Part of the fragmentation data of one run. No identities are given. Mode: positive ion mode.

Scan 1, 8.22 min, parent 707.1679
281.0511 26
355.0727 37
356.0692 32
357.0690 71
361.0304 29
431.0847 24
704.0887 46
704.4292 37
704.6002 32
704.7686 35
704.9963 23
705.0968 24
705.6074 28
707.1690 999

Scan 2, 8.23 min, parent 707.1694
223.0638 50
268.9977 26
281.0538 22
286.0099 22
355.0695 32
356.0735 31
357.0696 64
358.0707 28
704.0947 21
704.4215 29
704.7971 49
704.9948 31
705.4023 21
707.1687 999

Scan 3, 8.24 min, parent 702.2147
223.0643 440
225.0442 142
266.9992 168
281.0520 293
285.0099 222
299.0635 336
341.0196 230
355.0699 999
356.0703 333
357.0702 160
359.0299 281
371.1006 209
429.0853 171
699.1434 150

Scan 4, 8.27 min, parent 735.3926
133.0859 30
197.0818 21
321.2377 22
414.3069 21
427.3156 22
704.8170 20
704.9888 33
732.1533 23
732.4185 28
732.4771 41
732.5204 77
733.4934 53
733.5403 54
735.3939 999

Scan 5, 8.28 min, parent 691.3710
166.0907 31
321.2420 41
323.2584 31
337.2376 139
355.2658 67
395.2552 33
414.2960 39
524.5072 60
550.5240 49
688.1384 37
688.4572 42
689.4508 40
689.5305 42
691.3680 999

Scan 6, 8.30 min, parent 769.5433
133.0862 56
179.0014 47
357.2795 48
488.2857 63
600.4641 44
712.4548 41
727.4459 141
728.4469 54
765.9979 54
766.1650 76
766.5030 142
766.5679 43
766.8156 81
769.5428 999

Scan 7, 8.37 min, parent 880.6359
266.2836 72
272.2596 79
284.2971 131
520.5104 68
538.5195 999
539.5225 312
540.5239 82
556.5302 672
557.5323 287
558.5371 41

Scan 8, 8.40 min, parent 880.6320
266.2871 39
272.2590 85
284.2906 72
302.3043 42
520.5051 117
538.5203 999
539.5208 489
540.5244 103
541.5294 33
556.5287 703
557.5400 231
558.5447 39
847.0451 35
877.5607 38

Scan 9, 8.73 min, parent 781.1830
223.0670 26
266.9978 23
281.0527 43
283.0490 27
299.0603 37
341.0155 42
355.0703 87
356.0701 77
357.0669 89
360.0280 28
361.0222 26
372.1008 28
373.0960 23
781.1833 999

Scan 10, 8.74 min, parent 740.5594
147.0645 73
149.0438 102
221.0849 64
281.0518 174
299.0617 174
300.0619 59
313.2713 67
341.0161 91
355.0680 70
359.0283 67
415.0328 69
737.1469 60
737.4774 70
740.5613 999

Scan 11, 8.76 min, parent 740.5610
147.0645 66
149.0444 59
281.0509 125
299.0605 137
299.2566 60
313.2733 131
341.0136 69
355.0688 68
736.8141 62
737.1508 137
737.4825 150
737.8095 59
738.5518 70
740.5614 999

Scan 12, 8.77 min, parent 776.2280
223.0620 278
267.0005 186
281.0505 351
282.0518 120
285.0074 224
299.0594 216
341.0165 258
355.0685 999
356.0717 593
359.0252 243
371.0973 276
372.1036 171
429.0858 293
774.5194 193

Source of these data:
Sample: a blank or control run
